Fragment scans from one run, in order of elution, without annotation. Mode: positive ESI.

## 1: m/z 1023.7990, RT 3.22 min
155.079:31, 171.076:30, 284.124:29, 381.176:44, 438.194:33, 471.721:39, 509.232:24, 613.282:31, 613.781:29, 621.273:23, 621.780:22, 663.338:66, 664.344:25, 679.333:100, 701.333:24, 767.392:32, 803.361:32, 803.862:33, 811.360:24, 811.867:24, 942.438:60, 943.429:26.

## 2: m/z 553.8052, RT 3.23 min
70.063:17, 120.080:6, 129.102:7, 137.058:6, 151.036:6, 155.081:24, 156.082:7, 157.097:18, 172.105:10, 179.068:8, 181.048:23, 185.092:10, 187.106:100, 188.110:7, 198.122:9, 212.104:7, 226.155:8, 254.149:25, 274.138:19, 325.223:18, 353.216:11, 452.279:8.

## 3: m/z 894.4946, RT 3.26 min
155.081:8, 157.096:9, 189.085:11, 229.153:43, 230.155:10, 254.150:13, 257.123:21, 285.153:22, 302.177:9, 382.241:8, 410.238:14, 413.212:21, 467.258:9, 482.292:54, 483.297:23, 555.319:11, 638.353:11, 649.322:14, 666.350:100, 667.351:38, 668.356:9, 894.491:36.

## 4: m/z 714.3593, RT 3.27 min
86.058:12, 143.080:14, 143.117:20, 171.075:41, 175.118:11, 272.122:14, 300.118:61, 301.121:9, 357.139:8, 419.190:7, 447.184:11, 504.203:10, 528.283:8, 589.292:19, 590.295:7, 617.285:13, 624.306:9, 629.307:51, 629.808:39, 630.308:12, 641.331:100, 642.332:33.

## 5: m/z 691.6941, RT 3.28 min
70.063:21, 143.080:22, 143.118:21, 155.081:44, 169.132:100, 171.075:49, 175.117:35, 187.071:20, 197.128:22, 226.155:28, 254.148:62, 266.112:49, 284.122:24, 337.185:75, 355.197:25, 365.182:42, 422.201:70, 423.198:24, 528.282:22, 561.307:82, 561.809:48, 562.308:21.

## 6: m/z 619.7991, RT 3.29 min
120.079:5, 155.080:5, 171.075:4, 173.090:6, 289.943:6, 291.937:4, 331.953:11, 333.946:5, 351.957:7, 373.965:4, 393.968:22, 395.965:4, 413.974:14, 415.969:12, 455.984:21, 457.980:5, 475.991:19, 477.987:38, 478.989:4, 540.001:100, 541.005:7, 558.010:33.

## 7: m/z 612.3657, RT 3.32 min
86.095:10, 120.079:12, 127.086:8, 129.099:8, 143.118:14, 155.081:59, 156.079:7, 171.113:10, 172.109:6, 173.090:6, 175.107:15, 189.086:6, 237.122:7, 254.148:8, 268.163:29, 269.163:6, 288.189:11, 311.168:7, 325.188:20, 343.197:6, 442.261:100, 443.265:31.

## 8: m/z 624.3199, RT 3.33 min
127.085:3, 155.081:5, 215.137:7, 272.159:3, 393.967:3, 415.972:2, 455.984:2, 475.989:3, 477.985:6, 540.001:11, 558.013:4, 622.022:100.

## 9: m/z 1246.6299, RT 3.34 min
436.257:3, 482.298:7, 493.267:4, 539.320:7, 707.396:12, 708.332:6, 708.410:4, 718.387:3, 764.426:7, 765.339:13, 765.420:4, 766.344:6, 932.512:6, 933.507:3, 975.485:12, 976.484:5, 977.486:3, 1032.506:5, 1033.511:4, 1060.593:4, 1061.577:4, 1246.631:100.

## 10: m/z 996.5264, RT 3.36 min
155.080:7, 173.090:16, 189.087:16, 217.115:6, 226.114:7, 229.154:28, 255.066:9, 286.174:8, 329.182:8, 335.014:7, 383.225:100, 384.231:29, 512.270:6, 515.239:9, 551.279:6, 569.288:7, 586.317:13, 596.289:10, 614.310:32, 615.308:11, 994.474:5, 996.524:75.

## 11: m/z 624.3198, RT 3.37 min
393.969:2, 475.992:2, 477.986:5, 540.000:11, 558.012:4, 622.022:100.

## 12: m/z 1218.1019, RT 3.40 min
163.105:6, 291.165:11, 343.159:18, 357.176:8, 392.212:10, 428.247:15, 456.241:20, 457.243:7, 562.322:7, 624.326:7, 676.356:7, 739.390:11, 826.423:7, 917.460:14, 918.458:8, 989.988:26, 990.488:28, 990.989:15, 991.487:7, 1079.565:9, 1136.580:9, 1218.103:100.

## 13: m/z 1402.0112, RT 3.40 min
329.192:8, 467.189:6, 485.197:8, 503.204:5, 554.297:7, 560.224:5, 738.336:6, 756.345:12, 757.344:6, 795.369:7, 813.370:7, 892.476:8, 893.452:5, 1014.009:6, 1014.508:10, 1135.067:11, 1135.566:5, 1215.591:7, 1233.935:6, 1234.260:8, 1234.605:7, 1402.008:100.

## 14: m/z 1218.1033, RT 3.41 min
291.167:11, 343.159:18, 371.192:6, 392.214:15, 428.245:20, 438.235:5, 456.242:19, 457.245:6, 596.331:5, 624.328:7, 739.390:11, 826.416:8, 917.460:17, 918.476:6, 989.980:21, 990.484:21, 990.993:12, 991.496:6, 1079.557:9, 1136.577:5, 1209.595:6, 1218.105:100.

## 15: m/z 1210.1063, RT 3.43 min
187.071:6, 275.168:9, 343.163:16, 357.175:7, 376.217:9, 428.245:10, 456.241:23, 624.333:7, 711.407:8, 739.390:15, 740.393:6, 826.413:8, 901.462:13, 902.473:10, 981.985:25, 982.487:27, 982.973:9, 1080.572:6, 1136.587:7, 1137.595:6, 1202.104:7, 1210.105:100.

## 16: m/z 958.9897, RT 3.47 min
86.094:14, 155.082:24, 169.131:39, 171.076:15, 173.090:23, 189.085:37, 285.074:17, 337.185:42, 339.235:15, 355.197:19, 365.180:17, 372.179:22, 383.197:12, 422.200:69, 423.205:13, 440.212:39, 525.299:30, 535.285:20, 553.294:94, 554.295:25, 682.349:15, 958.987:100.

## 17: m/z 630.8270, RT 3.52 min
70.063:16, 127.086:40, 155.080:64, 159.076:7, 169.095:7, 183.149:17, 187.071:18, 211.147:6, 226.116:19, 229.153:100, 230.156:17, 240.168:9, 268.166:7, 283.139:10, 286.175:41, 354.178:8, 408.257:8, 451.224:8, 465.280:8, 483.211:7, 493.272:7, 496.308:8.

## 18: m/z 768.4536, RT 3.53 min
155.080:13, 172.107:8, 173.092:7, 175.110:6, 177.051:5, 187.107:8, 230.112:5, 268.164:21, 274.141:5, 325.185:23, 326.192:5, 396.256:18, 424.251:22, 425.254:6, 438.269:8, 453.283:6, 495.287:7, 594.355:10, 598.350:100, 599.354:35, 600.360:6, 768.457:12.

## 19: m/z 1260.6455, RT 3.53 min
173.097:5, 189.086:10, 355.180:4, 493.266:5, 496.316:5, 553.336:15, 554.333:4, 612.344:6, 644.002:8, 708.312:9, 721.426:7, 765.340:7, 778.445:7, 779.454:4, 946.535:4, 975.479:11, 976.480:8, 1032.508:5, 1033.518:4, 1133.837:4, 1257.674:5, 1260.642:100.

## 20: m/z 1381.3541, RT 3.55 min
187.070:13, 284.155:9, 286.137:12, 343.159:31, 357.175:16, 371.190:8, 411.217:8, 428.247:31, 456.242:25, 457.250:9, 739.388:17, 826.422:11, 924.480:10, 1175.264:8, 1175.605:9, 1175.945:9, 1193.621:10, 1229.282:12, 1229.938:10, 1327.014:11, 1327.354:10, 1381.353:100.

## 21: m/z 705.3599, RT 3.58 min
70.065:9, 143.116:16, 155.080:18, 171.075:48, 173.091:13, 183.150:26, 188.103:9, 211.144:13, 242.147:20, 268.128:16, 270.144:24, 286.176:45, 287.177:10, 341.180:23, 343.192:12, 353.215:20, 381.211:18, 398.201:11, 440.248:12, 456.242:100, 457.245:26, 483.290:11.

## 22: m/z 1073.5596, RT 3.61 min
171.074:23, 173.090:16, 188.103:15, 189.085:17, 242.150:17, 270.146:38, 341.179:33, 412.250:14, 440.243:24, 483.289:15, 511.283:23, 513.275:15, 570.293:27, 571.296:16, 641.328:17, 655.335:18, 768.420:15, 954.476:19, 988.004:36, 988.508:44, 989.002:24, 1073.558:100.

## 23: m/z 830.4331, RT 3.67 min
155.080:8, 171.076:11, 188.101:7, 242.148:10, 263.138:24, 270.144:13, 299.171:4, 320.158:22, 327.166:15, 328.168:4, 398.200:12, 419.226:4, 483.290:13, 511.283:25, 512.285:6, 540.310:6, 568.303:12, 571.285:5, 589.292:100, 590.296:35, 591.293:6, 830.430:42.

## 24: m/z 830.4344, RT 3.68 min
155.081:9, 171.077:16, 173.092:7, 188.101:10, 189.088:7, 242.149:17, 263.138:30, 264.144:6, 270.145:22, 299.172:8, 320.158:24, 321.160:7, 327.164:18, 398.201:17, 483.289:17, 484.296:7, 511.283:23, 512.286:8, 568.305:12, 589.295:100, 590.298:43, 830.432:38.

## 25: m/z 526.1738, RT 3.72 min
72.080:2, 86.095:2, 271.059:2, 342.983:4, 356.969:3, 360.997:4, 366.000:3, 369.170:6, 387.181:9, 405.196:10, 423.201:5, 424.202:3, 424.979:2, 442.991:3, 467.137:4, 485.149:53, 486.148:11, 487.152:3, 503.157:100, 504.161:18, 505.159:11, 521.173:8.

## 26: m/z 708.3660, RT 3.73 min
120.078:11, 129.101:4, 132.100:4, 143.118:4, 155.079:22, 171.076:7, 171.113:5, 172.108:4, 173.091:11, 189.123:10, 198.122:9, 226.116:24, 227.119:5, 267.151:8, 271.060:7, 271.133:4, 283.138:10, 368.224:6, 396.215:6, 414.231:100, 415.234:21, 691.357:5.

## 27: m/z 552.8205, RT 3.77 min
70.063:23, 86.094:12, 120.079:13, 127.085:14, 143.116:10, 155.080:75, 156.083:9, 212.103:12, 229.153:100, 230.155:21, 240.170:13, 254.148:12, 268.165:23, 269.166:9, 286.176:38, 325.187:16, 339.237:11, 383.229:38, 384.230:11, 396.224:13, 496.286:15, 524.279:21.

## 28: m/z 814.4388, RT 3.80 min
127.087:10, 136.078:7, 155.080:24, 172.105:9, 173.092:16, 189.088:10, 226.155:13, 230.113:9, 254.151:21, 263.141:12, 311.168:16, 320.160:19, 382.208:9, 411.243:6, 467.300:8, 495.289:16, 496.301:7, 552.315:15, 555.296:6, 573.299:100, 574.304:24, 814.435:21.

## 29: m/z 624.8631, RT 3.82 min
393.969:3, 455.985:2, 475.991:3, 477.985:4, 540.003:13, 558.012:4, 622.024:100, 623.026:17.

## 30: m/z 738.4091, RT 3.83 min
70.063:7, 86.094:9, 129.102:4, 155.081:10, 157.096:6, 171.075:13, 172.107:5, 173.092:100, 174.096:16, 226.152:5, 242.148:10, 254.148:5, 270.143:8, 270.178:5, 311.170:7, 367.229:5, 382.244:6, 410.243:7, 442.229:11, 484.287:4, 523.321:6, 524.318:5.

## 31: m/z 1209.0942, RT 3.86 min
155.081:6, 171.076:10, 173.090:9, 189.086:7, 245.186:7, 246.184:5, 255.063:27, 256.166:6, 277.049:10, 284.161:32, 412.218:6, 415.252:100, 416.257:20, 417.261:6, 428.174:13, 486.289:10, 543.315:11, 656.388:7, 699.292:6, 770.332:8, 824.852:6, 1195.516:8.

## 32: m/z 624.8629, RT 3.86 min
393.968:3, 455.985:3, 475.990:3, 477.986:5, 540.001:12, 558.013:4, 622.023:100, 623.026:16.

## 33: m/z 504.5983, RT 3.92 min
70.063:10, 85.026:6, 109.100:8, 111.080:7, 117.063:5, 123.076:9, 126.021:31, 133.102:5, 137.093:6, 144.100:19, 162.112:8, 175.145:17, 185.132:16, 195.000:6, 203.140:15, 221.153:43, 323.185:8, 328.158:8, 346.170:11, 381.277:14, 382.257:100, 383.261:17.

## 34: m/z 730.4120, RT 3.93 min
86.095:26, 120.080:7, 127.086:9, 155.081:20, 156.079:6, 171.076:17, 172.109:8, 173.091:100, 174.095:8, 215.140:7, 226.155:21, 228.135:7, 254.148:20, 272.161:6, 311.174:7, 344.190:10, 352.149:19, 410.235:12, 426.242:8, 427.236:7, 566.325:7, 583.342:6.

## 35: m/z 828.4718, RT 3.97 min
70.063:6, 72.078:7, 155.081:36, 157.095:5, 226.155:16, 254.150:39, 255.151:6, 311.170:20, 312.173:6, 329.181:100, 330.185:19, 382.240:20, 410.236:33, 411.238:5, 481.314:9, 509.307:20, 510.310:6, 566.326:5, 664.382:6, 738.410:6, 819.469:14, 820.474:8.

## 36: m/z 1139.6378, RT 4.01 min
172.108:4, 217.119:17, 254.149:11, 270.182:5, 311.170:5, 367.232:5, 401.216:7, 410.237:10, 470.259:25, 471.263:8, 523.320:11, 529.308:6, 557.303:13, 558.308:5, 583.347:9, 642.394:13, 670.389:46, 671.389:14, 923.531:35, 924.530:23, 925.541:8, 1139.638:100.

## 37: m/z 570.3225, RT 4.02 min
70.063:10, 104.107:4, 129.101:5, 155.081:22, 172.108:4, 174.128:6, 217.118:100, 218.121:9, 226.153:9, 254.148:14, 268.167:5, 271.180:5, 302.145:5, 311.171:13, 373.222:9, 382.243:7, 401.216:6, 410.238:10, 430.239:4, 523.318:6, 529.307:8, 557.300:5.

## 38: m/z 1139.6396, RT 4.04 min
217.119:20, 218.119:5, 254.150:8, 302.144:5, 367.233:6, 401.218:8, 410.237:7, 470.258:29, 523.327:16, 524.327:6, 529.307:7, 557.302:12, 583.343:16, 642.390:11, 643.396:5, 670.390:41, 671.395:16, 672.402:7, 923.532:44, 924.530:23, 925.532:14, 1139.638:100.

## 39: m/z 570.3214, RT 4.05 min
70.063:12, 86.091:6, 155.079:15, 217.118:100, 218.122:17, 254.147:19, 302.149:8, 311.168:16, 373.224:8, 382.244:13, 401.219:10, 410.238:11, 469.154:8, 487.160:9, 505.174:12, 512.284:6, 523.314:8, 529.304:8, 555.245:6, 557.305:9, 567.336:6, 568.221:14.

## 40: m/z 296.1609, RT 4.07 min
96.080:20, 110.058:37, 124.075:100, 125.081:35, 126.089:8, 136.075:31, 164.071:35, 166.081:8, 180.100:8, 210.115:7, 211.124:29, 212.127:20, 225.138:22, 226.144:10, 265.134:11, 269.126:16, 270.133:14, 271.142:12, 283.140:23, 284.150:6, 285.157:65, 286.164:11.

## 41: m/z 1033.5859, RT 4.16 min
155.081:26, 187.108:11, 226.153:11, 254.149:27, 311.170:28, 329.181:100, 330.184:20, 382.244:10, 400.219:6, 410.236:39, 411.239:8, 467.269:5, 481.312:8, 509.307:14, 663.378:10, 738.413:22, 739.425:8, 819.468:13, 820.470:6, 870.003:6, 918.539:20, 919.547:10.

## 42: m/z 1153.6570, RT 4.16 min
127.038:11, 187.059:10, 205.071:40, 206.070:10, 231.130:9, 422.347:9, 424.251:12, 439.354:11, 440.356:9, 470.257:34, 537.339:12, 571.316:14, 642.392:8, 656.407:13, 670.393:16, 684.406:38, 685.413:15, 923.531:16, 924.509:10, 937.557:24, 938.547:14, 1153.660:100.

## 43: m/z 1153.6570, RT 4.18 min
173.090:9, 187.060:8, 205.073:15, 217.117:10, 231.133:11, 254.146:10, 410.242:11, 470.261:17, 471.260:10, 484.280:12, 523.330:11, 571.323:13, 656.407:10, 670.393:30, 671.391:11, 684.401:30, 685.399:10, 923.528:30, 925.540:10, 937.549:23, 938.541:18, 1153.650:100.

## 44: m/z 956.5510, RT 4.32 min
142.938:5, 155.082:10, 229.155:48, 230.155:7, 268.166:4, 271.057:9, 286.175:14, 337.224:5, 383.227:100, 384.230:21, 439.361:5, 457.361:6, 464.278:20, 465.283:5, 524.274:4, 595.349:6, 623.348:9, 624.348:6, 708.434:6, 779.440:4, 906.535:12, 907.502:5.

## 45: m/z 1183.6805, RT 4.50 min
155.081:12, 228.135:8, 299.169:8, 311.174:8, 325.186:10, 339.205:11, 382.208:13, 467.294:16, 473.268:12, 495.293:21, 566.326:17, 592.339:8, 740.427:100, 741.426:37, 742.430:10, 765.421:17, 766.425:10, 1034.594:32, 1035.590:24, 1036.604:10, 1078.625:23, 1079.620:22.

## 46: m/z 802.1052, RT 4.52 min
86.095:5, 155.082:7, 157.098:4, 161.127:3, 303.171:3, 311.167:5, 319.243:3, 337.252:4, 339.234:6, 355.261:100, 356.267:17, 357.241:5, 357.266:6, 373.274:65, 374.274:13, 375.287:3, 392.226:4, 393.226:8, 395.203:3, 396.158:4, 410.233:3, 484.258:3.

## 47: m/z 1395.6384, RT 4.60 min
109.028:34, 127.038:11, 141.017:11, 163.059:16, 169.049:100, 170.053:7, 187.059:5, 229.070:43, 230.075:4, 289.092:58, 290.095:9, 381.316:4, 421.132:10, 421.345:28, 422.345:8, 439.356:47, 440.360:15, 457.367:33, 458.370:12, 597.373:4, 615.384:7, 616.383:4.

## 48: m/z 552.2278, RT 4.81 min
147.117:5, 161.133:4, 357.279:6, 393.208:7, 395.225:66, 396.227:17, 411.207:7, 413.237:100, 414.239:30, 415.240:6, 426.320:6, 429.223:6, 431.244:30, 432.247:11, 475.181:4, 493.193:90, 494.195:23, 495.187:9, 509.183:4, 511.201:66, 512.209:21, 513.200:5.

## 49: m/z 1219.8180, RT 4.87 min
245.153:3, 271.171:5, 335.237:12, 336.242:4, 353.248:80, 354.250:19, 355.255:4, 371.258:45, 372.260:10, 389.268:100, 390.272:25, 391.275:3, 407.278:56, 408.281:15, 409.283:2, 795.539:4, 796.543:2, 813.546:22, 814.552:12, 815.555:3.

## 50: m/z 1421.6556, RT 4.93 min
109.028:30, 110.029:4, 127.038:10, 139.040:8, 141.016:4, 147.065:3, 163.062:4, 169.050:100, 170.053:10, 189.169:4, 211.060:18, 271.082:13, 331.102:62, 332.102:7, 403.336:3, 421.346:14, 422.354:4, 439.354:18, 440.366:6, 457.367:20, 458.370:6, 597.378:6.

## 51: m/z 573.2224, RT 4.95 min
126.022:5, 148.072:6, 159.118:5, 166.087:13, 283.061:16, 301.152:5, 448.138:100, 449.140:22, 450.144:5, 511.205:7, 538.245:9, 571.257:8.

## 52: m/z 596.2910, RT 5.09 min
204.088:2, 299.141:5, 517.324:2, 576.266:5, 577.263:2, 578.272:8, 579.280:3, 594.277:38, 596.292:100.

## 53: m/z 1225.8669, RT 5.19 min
355.264:57, 356.267:15, 373.274:100, 374.277:26, 375.280:4, 391.284:7, 392.288:2, 781.560:2, 799.570:7, 800.573:4, 817.580:25, 818.583:13, 819.586:4.

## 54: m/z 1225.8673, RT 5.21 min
337.253:2, 355.263:59, 356.267:15, 357.270:2, 373.274:100, 374.277:25, 375.281:4, 391.284:7, 392.289:2, 799.568:6, 800.573:3, 817.579:19, 818.584:10, 819.585:3.

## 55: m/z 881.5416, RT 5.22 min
337.252:4, 339.269:4, 355.264:100, 356.267:24, 357.279:50, 358.283:14, 373.274:64, 374.277:19, 375.284:3, 391.284:3.

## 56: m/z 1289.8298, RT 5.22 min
337.249:2, 355.264:59, 356.267:17, 357.278:5, 358.278:3, 373.274:100, 374.277:28, 375.278:4, 391.283:7, 781.558:2, 799.565:5, 800.573:4, 801.580:2, 817.581:16, 818.587:11, 819.585:4.

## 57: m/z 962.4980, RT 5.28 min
85.027:26, 119.085:14, 129.054:51, 147.064:33, 203.181:16, 217.198:14, 331.101:14, 423.362:36, 441.372:46, 445.137:17, 491.235:37, 491.744:27, 500.246:42, 507.132:100, 508.134:23, 523.094:15, 541.099:14, 572.261:14, 661.280:14, 733.311:17, 853.414:26, 962.494:15.

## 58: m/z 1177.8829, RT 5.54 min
339.269:6, 357.279:100, 358.283:26, 359.286:4, 375.289:27, 376.293:8.

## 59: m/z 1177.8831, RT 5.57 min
339.269:5, 357.279:100, 358.283:26, 359.286:3, 375.290:26, 376.293:7.

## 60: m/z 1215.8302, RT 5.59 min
805.529:5, 806.531:2, 821.521:10, 822.526:6, 823.538:100, 824.542:50, 825.544:15, 826.543:3, 841.549:3, 1215.827:3.

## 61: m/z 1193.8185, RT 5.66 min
413.267:100, 414.270:26, 415.273:4, 431.277:4, 605.396:4, 605.897:3, 803.541:13, 804.546:7.

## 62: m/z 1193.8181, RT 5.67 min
413.266:100, 414.270:25, 415.273:4, 431.277:3, 803.542:10, 804.541:6.

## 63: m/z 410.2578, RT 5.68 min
95.085:13, 105.069:21, 107.083:11, 121.101:11, 135.114:10, 145.101:34, 146.107:13, 147.115:18, 159.113:14, 169.103:10, 191.184:13, 199.149:26, 213.160:10, 215.179:20, 227.146:12, 259.173:9, 309.258:100, 310.258:22, 319.242:10, 337.251:32, 355.264:85, 356.264:27.

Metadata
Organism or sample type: Acinonyx jubatus
Instrument: maXis
Project: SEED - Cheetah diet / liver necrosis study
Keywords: cheetah, liver, diet, food, fecal
